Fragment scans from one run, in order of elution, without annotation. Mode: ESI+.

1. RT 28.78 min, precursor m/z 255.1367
peaks = [(81.102, 1), (105.120, 1), (109.117, 2), (123.128, 1), (125.127, 2), (125.880, 1), (133.054, 2), (137.074, 1), (139.102, 2), (141.112, 1), (143.062, 3), (145.141, 1), (149.037, 1), (153.115, 4), (155.196, 1), (161.100, 5), (167.068, 4), (169.196, 2), (171.101, 2), (181.137, 3), (183.126, 1), (191.197, 2), (193.179, 2), (195.186, 25), (196.143, 5), (199.209, 3), (201.243, 2), (202.242, 3), (209.185, 10), (211.148, 1), (213.172, 3), (219.233, 8), (220.173, 4), (236.174, 12), (237.139, 100), (238.224, 16)]

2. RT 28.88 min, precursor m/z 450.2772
peaks = [(117.070, 4), (129.010, 3), (131.042, 1), (207.075, 100), (208.152, 1), (209.086, 1), (221.109, 2), (233.068, 1), (235.174, 1), (256.171, 1), (294.356, 4), (295.330, 12), (309.214, 1), (311.227, 3), (328.244, 2), (337.244, 7), (361.137, 1), (372.349, 1), (391.448, 1), (393.334, 1), (394.247, 2), (404.497, 1), (405.382, 1), (414.244, 6), (415.255, 47), (418.364, 1), (431.521, 6), (432.361, 27), (433.280, 36), (434.141, 2)]

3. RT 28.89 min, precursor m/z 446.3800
peaks = [(104.983, 16), (117.049, 13), (118.068, 6), (131.030, 7), (167.115, 5), (193.126, 6), (194.134, 8), (205.137, 9), (206.097, 12), (207.089, 13), (208.150, 8), (219.132, 7), (220.121, 9), (221.196, 10), (222.101, 5), (233.190, 9), (234.200, 12), (238.161, 6), (245.231, 8), (246.147, 6), (247.169, 7), (252.229, 5), (310.189, 11), (323.156, 8), (324.186, 25), (325.209, 7), (326.191, 15), (327.292, 10), (328.187, 14), (341.201, 9), (342.241, 25), (350.211, 20), (368.181, 13), (428.263, 100), (429.266, 31), (430.120, 70)]

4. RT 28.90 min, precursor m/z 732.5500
peaks = [(184.024, 100), (185.061, 3), (547.505, 2), (573.454, 1), (585.527, 1), (591.690, 2), (602.277, 2), (603.349, 4), (619.640, 1), (620.723, 1), (634.535, 2), (647.460, 1), (672.522, 1), (673.497, 2), (697.440, 2), (713.635, 3), (714.530, 11), (715.506, 6)]

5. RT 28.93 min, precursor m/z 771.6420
peaks = [(92.120, 3), (106.886, 5), (117.069, 14), (131.085, 3), (184.072, 100), (185.077, 6), (233.982, 3), (257.064, 4), (259.906, 3), (266.830, 3), (282.780, 3), (282.988, 3), (316.001, 3), (327.013, 3), (353.886, 4), (518.254, 4), (623.410, 3), (630.553, 6), (758.793, 3)]

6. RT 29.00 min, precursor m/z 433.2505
peaks = [(105.071, 4), (117.072, 48), (129.065, 6), (131.088, 9), (143.102, 2), (167.060, 6), (181.073, 4), (193.149, 5), (207.127, 46), (209.148, 3), (211.071, 3), (219.127, 20), (221.117, 8), (223.169, 2), (225.146, 2), (233.174, 13), (235.158, 11), (239.138, 4), (259.169, 12), (295.218, 4), (297.231, 3), (309.260, 2), (311.233, 20), (312.325, 5), (313.310, 10), (320.991, 10), (322.983, 6), (327.277, 3), (337.223, 27), (355.272, 100), (373.319, 2), (377.186, 4), (397.451, 3), (414.457, 5), (415.331, 39), (416.288, 3)]

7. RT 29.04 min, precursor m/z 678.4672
peaks = [(184.097, 100), (232.112, 2), (258.155, 5), (259.172, 1), (276.153, 28), (277.119, 5), (356.135, 2), (412.169, 5), (495.556, 1), (537.498, 8), (593.466, 2), (618.532, 3), (620.429, 1), (634.619, 1), (642.538, 1), (643.625, 1), (659.909, 3), (660.569, 12), (661.540, 17)]

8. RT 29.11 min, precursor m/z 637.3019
peaks = [(117.069, 2), (147.116, 2), (184.072, 6), (193.100, 2), (239.045, 2), (295.108, 1), (337.022, 9), (353.185, 5), (393.084, 20), (469.115, 5), (525.177, 44), (581.238, 100)]

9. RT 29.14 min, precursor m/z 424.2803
peaks = [(97.089, 1), (140.164, 2), (155.118, 1), (222.171, 3), (236.110, 3), (237.155, 100), (238.190, 2), (264.242, 1), (265.161, 13), (266.178, 37), (282.155, 10), (302.276, 2), (304.258, 2), (310.164, 4), (320.336, 1), (336.288, 1), (352.436, 1), (361.248, 1), (362.427, 1), (364.394, 4), (365.324, 3), (366.255, 2), (367.366, 2), (368.315, 2), (378.340, 10), (381.329, 1), (388.332, 3), (389.390, 1), (392.431, 1), (396.416, 5), (405.402, 8), (406.357, 34), (407.389, 13), (422.322, 19)]

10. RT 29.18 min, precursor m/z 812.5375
peaks = [(183.989, 12), (207.892, 87), (356.290, 1), (454.251, 4), (528.215, 3), (530.319, 2), (548.381, 1), (605.617, 87), (627.637, 56), (645.608, 7), (692.452, 1), (714.652, 43), (715.638, 1), (725.600, 100), (727.432, 7), (752.600, 2), (753.613, 4), (754.702, 4), (766.569, 2), (769.681, 1), (776.555, 2), (794.569, 10), (795.505, 4)]

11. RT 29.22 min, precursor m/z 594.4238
peaks = [(340.087, 1), (376.308, 6), (468.344, 5), (476.388, 1), (492.375, 2), (509.549, 1), (510.453, 100), (511.338, 2), (576.510, 12), (577.250, 13)]

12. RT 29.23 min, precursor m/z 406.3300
peaks = [(95.085, 1), (105.069, 5), (120.080, 1), (164.106, 58), (248.161, 58), (250.251, 1), (256.262, 1), (266.171, 100), (268.262, 27), (286.272, 51), (370.308, 2), (388.319, 7)]

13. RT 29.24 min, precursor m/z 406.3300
peaks = [(105.115, 7), (146.105, 2), (164.074, 100), (195.117, 2), (248.172, 46), (266.197, 58), (268.333, 5), (286.265, 26), (304.294, 1), (328.250, 1), (343.244, 2), (346.207, 5), (347.417, 3), (348.306, 2), (361.386, 1), (362.393, 1), (364.306, 1), (371.345, 3), (378.403, 1), (387.444, 4), (388.353, 31), (389.314, 13), (397.308, 1), (398.158, 1)]

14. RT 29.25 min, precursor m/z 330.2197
peaks = [(95.085, 1), (97.101, 1), (209.095, 1), (210.098, 3), (282.313, 1), (294.313, 1), (312.100, 1), (312.324, 14), (330.219, 100)]

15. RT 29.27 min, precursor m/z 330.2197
peaks = [(208.106, 2), (209.115, 4), (210.088, 11), (272.216, 1), (296.288, 1), (312.335, 100), (313.170, 9)]

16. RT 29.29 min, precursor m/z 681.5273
peaks = [(177.119, 1), (184.107, 1), (333.733, 1), (341.286, 2), (353.224, 1), (355.862, 1), (385.432, 2), (399.803, 2), (543.451, 1), (545.486, 1), (546.795, 3), (547.452, 2), (549.456, 1), (551.284, 2), (553.834, 1), (561.513, 3), (562.547, 1), (575.335, 1), (577.608, 1), (583.571, 2), (594.475, 100), (595.259, 1), (596.332, 5), (605.488, 2), (607.455, 2), (621.361, 4), (623.528, 2), (628.679, 2), (637.522, 2), (645.425, 1), (649.332, 2), (650.921, 3), (663.424, 13), (664.556, 4), (672.990, 22), (673.645, 8)]

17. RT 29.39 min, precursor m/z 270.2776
peaks = [(124.105, 1), (210.206, 2), (213.182, 2), (214.992, 1), (224.139, 2), (228.151, 100), (228.802, 6), (234.298, 3), (235.292, 1), (242.158, 1), (252.191, 18), (253.235, 21)]

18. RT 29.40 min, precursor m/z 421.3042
peaks = [(149.175, 2), (155.055, 5), (193.184, 3), (201.057, 2), (235.243, 2), (239.261, 2), (267.248, 4), (275.264, 2), (279.324, 2), (286.283, 2), (291.329, 2), (293.337, 4), (295.229, 5), (299.329, 4), (301.313, 9), (305.170, 3), (309.356, 3), (317.343, 3), (319.326, 3), (337.319, 3), (343.345, 4), (346.829, 3), (361.306, 15), (362.327, 3), (363.296, 7), (365.386, 6), (374.432, 3), (376.296, 4), (377.383, 3), (380.311, 2), (385.404, 10), (389.396, 2), (393.436, 2), (403.379, 100), (404.377, 10), (412.979, 3)]

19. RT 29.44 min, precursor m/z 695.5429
peaks = [(353.305, 2), (405.241, 2), (439.189, 3), (457.352, 2), (471.454, 2), (505.431, 3), (506.501, 2), (510.477, 2), (523.521, 2), (539.510, 3), (545.457, 3), (549.774, 2), (557.531, 3), (564.827, 2), (571.546, 6), (575.543, 8), (580.926, 2), (594.496, 46), (597.575, 23), (601.547, 3), (608.646, 2), (610.085, 3), (619.463, 4), (621.552, 3), (633.598, 2), (635.424, 11), (637.411, 100), (638.443, 3), (639.554, 4), (649.418, 2), (651.602, 3), (659.502, 5), (663.514, 2), (676.634, 3), (677.499, 27), (678.578, 8)]

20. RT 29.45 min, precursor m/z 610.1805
peaks = [(117.069, 1), (147.065, 1), (149.044, 17), (167.054, 5), (184.072, 2), (221.083, 26), (225.042, 2), (239.093, 17), (266.997, 4), (281.049, 12), (285.008, 28), (299.060, 20), (326.964, 1), (344.974, 5), (355.067, 100), (373.079, 2), (400.982, 11), (415.034, 10), (418.993, 7), (489.053, 3)]

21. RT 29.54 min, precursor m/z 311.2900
peaks = [(97.135, 4), (105.074, 14), (107.102, 5), (111.094, 5), (125.089, 7), (137.149, 4), (143.129, 6), (149.157, 9), (151.178, 9), (153.104, 3), (155.127, 3), (167.183, 17), (177.194, 3), (181.191, 9), (193.133, 8), (195.239, 4), (199.235, 5), (205.127, 19), (207.161, 35), (209.217, 4), (219.191, 11), (223.233, 3), (233.189, 66), (234.067, 3), (237.286, 4), (249.204, 4), (251.183, 5), (255.226, 8), (265.263, 4), (267.304, 3), (269.280, 8), (275.345, 21), (279.342, 3), (283.272, 5), (293.242, 100), (294.320, 5)]

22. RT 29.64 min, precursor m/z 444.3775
peaks = [(105.084, 10), (117.062, 8), (129.053, 5), (180.032, 17), (193.196, 9), (205.154, 11), (207.159, 12), (219.034, 9), (233.163, 7), (283.143, 5), (309.235, 8), (312.267, 6), (314.018, 5), (318.191, 23), (323.236, 13), (324.277, 17), (325.226, 29), (326.297, 7), (337.312, 5), (338.235, 13), (341.242, 12), (349.251, 8), (366.167, 6), (367.248, 15), (381.311, 6), (384.344, 12), (385.338, 6), (386.349, 13), (388.358, 9), (399.451, 6), (408.229, 9), (409.385, 13), (412.398, 9), (416.366, 5), (426.381, 100), (427.294, 83)]

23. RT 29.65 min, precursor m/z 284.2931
peaks = [(123.157, 4), (137.154, 4), (144.178, 2), (150.149, 3), (155.190, 3), (157.169, 4), (158.189, 2), (165.206, 3), (168.184, 4), (170.144, 2), (178.208, 2), (179.144, 3), (184.235, 2), (186.188, 4), (199.235, 2), (200.057, 19), (206.228, 5), (208.129, 4), (209.235, 2), (220.178, 4), (223.087, 5), (224.202, 43), (225.180, 5), (226.189, 2), (228.201, 4), (238.118, 9), (239.143, 5), (240.248, 2), (242.238, 8), (248.279, 18), (249.268, 10), (252.223, 3), (256.233, 3), (265.309, 7), (266.216, 100), (267.261, 40)]

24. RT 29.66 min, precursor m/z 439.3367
peaks = [(123.098, 5), (137.026, 5), (193.173, 4), (197.161, 4), (207.222, 5), (233.259, 4), (251.115, 4), (265.238, 4), (267.161, 4), (277.300, 4), (307.091, 5), (309.210, 6), (313.253, 5), (319.313, 9), (321.231, 6), (325.240, 6), (335.119, 11), (337.330, 4), (339.303, 4), (347.250, 4), (351.349, 8), (355.304, 4), (361.246, 11), (365.260, 15), (379.213, 35), (380.253, 18), (381.310, 5), (383.280, 22), (393.345, 6), (395.330, 4), (397.366, 5), (403.405, 10), (411.293, 5), (420.494, 9), (421.355, 100), (422.404, 13)]

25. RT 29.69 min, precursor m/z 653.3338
peaks = [(171.148, 2), (227.232, 3), (255.082, 2), (311.097, 4), (313.130, 1), (321.161, 1), (325.133, 1), (335.178, 2), (337.225, 3), (339.329, 1), (353.215, 2), (367.222, 6), (385.308, 5), (391.179, 4), (397.158, 3), (429.334, 1), (447.230, 7), (455.310, 2), (467.255, 1), (533.433, 4), (535.441, 1), (541.326, 3), (565.495, 1), (568.273, 1), (590.391, 1), (592.752, 2), (593.534, 3), (594.513, 7), (595.515, 7), (597.342, 100), (598.316, 7), (617.502, 2), (621.452, 7), (623.504, 1), (635.423, 16), (636.487, 2)]

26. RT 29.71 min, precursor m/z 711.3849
peaks = [(337.176, 9), (357.294, 7), (367.273, 43), (368.329, 23), (369.286, 7), (397.306, 6), (407.442, 6), (455.458, 7), (503.673, 6), (510.529, 7), (515.927, 7), (526.468, 9), (573.441, 8), (575.333, 8), (589.392, 8), (591.500, 25), (599.461, 7), (612.661, 18), (613.596, 36), (623.552, 8), (624.473, 7), (626.699, 7), (637.452, 28), (638.472, 11), (651.219, 47), (652.361, 23), (653.413, 89), (654.440, 6), (667.565, 16), (668.611, 7), (675.465, 12), (679.356, 7), (681.418, 6), (692.627, 28), (693.503, 100), (694.424, 31)]

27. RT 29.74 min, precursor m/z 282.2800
peaks = [(83.110, 2), (109.115, 3), (111.137, 3), (114.153, 2), (121.117, 2), (123.159, 5), (125.097, 2), (135.124, 4), (137.152, 2), (139.170, 2), (141.161, 1), (149.194, 4), (155.078, 2), (156.153, 3), (163.172, 3), (165.147, 2), (167.165, 2), (177.184, 2), (184.189, 8), (191.204, 3), (193.234, 1), (194.198, 1), (195.203, 1), (212.240, 3), (219.183, 1), (222.248, 4), (224.203, 2), (226.170, 5), (237.203, 1), (238.275, 3), (247.201, 69), (248.066, 3), (252.296, 11), (254.295, 2), (264.225, 32), (265.259, 100)]

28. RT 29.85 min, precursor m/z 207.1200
peaks = [(91.073, 27), (109.105, 1), (123.128, 1), (129.027, 100), (137.182, 5), (146.156, 2), (147.175, 5), (149.087, 5), (151.159, 3), (161.156, 2), (163.138, 2), (165.144, 5), (171.042, 1), (179.137, 4), (189.105, 20), (190.079, 1)]

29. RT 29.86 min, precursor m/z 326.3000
peaks = [(281.302, 25), (284.331, 2), (290.313, 2), (298.319, 100), (298.987, 5), (308.352, 14), (309.278, 2)]

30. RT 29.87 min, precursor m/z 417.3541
peaks = [(117.122, 5), (129.028, 5), (131.029, 8), (149.054, 14), (167.111, 56), (193.221, 4), (205.128, 5), (207.107, 3), (209.106, 10), (219.119, 4), (223.111, 4), (233.191, 4), (255.182, 2), (269.292, 5), (289.268, 5), (291.266, 3), (295.131, 6), (297.190, 13), (307.286, 5), (313.091, 3), (321.287, 3), (329.242, 3), (339.288, 3), (343.324, 5), (357.290, 4), (358.358, 4), (359.353, 9), (360.336, 3), (361.230, 47), (371.348, 3), (373.442, 3), (381.361, 31), (382.383, 3), (398.400, 8), (399.369, 100), (400.301, 11)]

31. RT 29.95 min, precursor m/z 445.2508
peaks = [(105.042, 21), (117.054, 19), (118.043, 6), (131.114, 9), (193.157, 10), (194.145, 6), (205.097, 11), (206.045, 10), (207.195, 11), (208.155, 11), (219.111, 10), (220.115, 9), (221.139, 6), (222.214, 6), (233.179, 9), (234.135, 11), (245.169, 7), (246.226, 7), (309.149, 7), (310.169, 13), (323.199, 12), (324.215, 31), (326.282, 15), (340.359, 6), (341.183, 11), (342.201, 22), (349.288, 6), (350.257, 18), (367.323, 9), (368.293, 17), (386.323, 5), (411.318, 6), (427.401, 15), (428.314, 100), (429.287, 25), (430.155, 71)]

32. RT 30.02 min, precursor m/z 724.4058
peaks = [(184.071, 4), (367.241, 3), (442.327, 3), (539.510, 3), (575.706, 3), (577.571, 3), (580.392, 4), (599.637, 14), (600.596, 8), (601.780, 3), (603.659, 10), (604.602, 10), (607.433, 4), (609.629, 11), (617.327, 3), (625.590, 100), (626.619, 53), (637.369, 24), (639.362, 5), (652.599, 3), (661.462, 5), (663.217, 6), (664.357, 11), (665.467, 9), (666.540, 4), (678.565, 5), (680.557, 5), (681.646, 9), (688.770, 3), (689.574, 4), (692.690, 3), (697.269, 4), (705.620, 18), (706.557, 38), (707.496, 15), (715.177, 3)]

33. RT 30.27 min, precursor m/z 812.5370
peaks = [(184.019, 9), (207.933, 75), (208.853, 2), (356.355, 2), (454.296, 5), (528.343, 2), (530.444, 1), (548.473, 2), (605.623, 76), (606.700, 1), (627.621, 46), (628.542, 2), (645.726, 6), (714.624, 39), (715.472, 1), (725.553, 100), (726.896, 2), (727.588, 2), (752.679, 2), (753.603, 3), (754.683, 3), (794.609, 6), (795.542, 3)]

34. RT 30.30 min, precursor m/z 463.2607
peaks = [(117.073, 38), (181.202, 4), (193.098, 27), (199.082, 3), (213.168, 3), (219.190, 4), (225.165, 3), (239.211, 3), (247.182, 4), (255.169, 32), (269.164, 100), (270.027, 5), (271.135, 9), (297.184, 20), (303.230, 7), (325.218, 3), (329.224, 6), (341.269, 3), (359.321, 5), (372.314, 2), (385.281, 33), (387.397, 2), (389.418, 3), (403.386, 11), (404.466, 3), (405.331, 6), (407.194, 37), (417.450, 3), (418.368, 2), (419.377, 2), (427.415, 3), (431.490, 2), (435.431, 6), (444.430, 13), (445.403, 51), (446.208, 43)]

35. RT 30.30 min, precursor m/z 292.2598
peaks = [(95.086, 1), (106.888, 1), (109.101, 2), (123.116, 3), (131.069, 1), (135.061, 1), (137.132, 1), (150.127, 2), (153.127, 2), (154.016, 1), (165.150, 2), (169.085, 2), (169.830, 1), (274.178, 4), (274.259, 2), (292.259, 100)]

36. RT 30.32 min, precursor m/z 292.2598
peaks = [(123.100, 5), (138.087, 5), (149.194, 3), (151.145, 7), (151.977, 4), (158.180, 3), (165.206, 7), (166.205, 18), (169.159, 3), (179.049, 5), (209.254, 3), (215.128, 5), (222.246, 4), (227.092, 8), (232.190, 27), (233.200, 12), (234.198, 4), (235.225, 7), (236.268, 7), (246.199, 5), (249.271, 5), (257.221, 9), (264.261, 10), (274.255, 100), (275.217, 74), (284.036, 4), (285.217, 12), (286.238, 4)]

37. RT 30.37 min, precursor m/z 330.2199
peaks = [(95.085, 5), (97.101, 3), (109.101, 4), (123.116, 2), (209.094, 2), (210.098, 5), (235.961, 1), (268.298, 7), (282.313, 8), (294.314, 10), (312.324, 100), (313.301, 2), (330.220, 10)]

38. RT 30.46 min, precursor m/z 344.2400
peaks = [(105.080, 3), (135.122, 2), (138.140, 3), (179.837, 3), (206.257, 2), (224.205, 7), (235.219, 4), (239.172, 3), (240.151, 3), (241.226, 3), (253.183, 2), (255.235, 6), (256.215, 5), (259.234, 4), (260.297, 6), (266.257, 5), (269.221, 2), (270.317, 9), (281.266, 3), (282.278, 3), (283.333, 13), (284.330, 6), (285.197, 5), (287.250, 4), (288.306, 8), (298.361, 2), (300.237, 4), (309.324, 5), (312.290, 3), (315.369, 2), (316.371, 8), (325.348, 28), (326.295, 100), (327.200, 78), (328.115, 5), (329.231, 2)]

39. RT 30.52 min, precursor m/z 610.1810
peaks = [(91.053, 1), (91.057, 1), (117.069, 3), (120.080, 1), (120.965, 4), (147.064, 3), (149.044, 44), (164.007, 1), (167.054, 12), (184.072, 3), (221.083, 51), (223.062, 1), (225.041, 7), (239.093, 32), (240.230, 1), (255.158, 2), (263.103, 1), (266.997, 15), (268.977, 4), (281.049, 27), (283.028, 1), (285.008, 96), (299.060, 46), (311.292, 4), (326.963, 4), (337.151, 1), (339.036, 3), (341.014, 1), (344.974, 16), (355.068, 100), (359.025, 3), (373.079, 2), (400.982, 27), (415.034, 8), (418.993, 18), (447.343, 2)]

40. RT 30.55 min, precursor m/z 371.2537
peaks = [(129.130, 1), (147.145, 2), (195.156, 1), (203.044, 1), (231.235, 2), (233.162, 1), (241.128, 2), (245.190, 3), (249.241, 2), (251.243, 1), (259.198, 7), (267.211, 1), (282.271, 1), (283.211, 5), (293.307, 1), (297.213, 2), (309.283, 1), (310.368, 7), (311.312, 3), (313.264, 2), (315.216, 4), (325.310, 2), (328.342, 1), (335.222, 4), (339.336, 1), (343.407, 4), (352.437, 4), (353.308, 22), (355.109, 100)]

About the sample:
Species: Homo sapiens
Instrument: LTQ Orbitrap Velos
Study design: Lipidomics of primary human airway epithelial cells infected with recombinant icMERS-CoV or mock-treated, sampled over a 0 to 48 h time course. The design compares infected with time-matched mock cells to define the host lipid response.
Sample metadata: method: lipidomics, positive mode, LC-MS/MS, LTQ Orbitrap Velos; treatment: icMERS-CoV infection; extract: MPLEx chloroform/methanol, lipid phase; time: 48 h; material: primary human airway epithelial cells
Project: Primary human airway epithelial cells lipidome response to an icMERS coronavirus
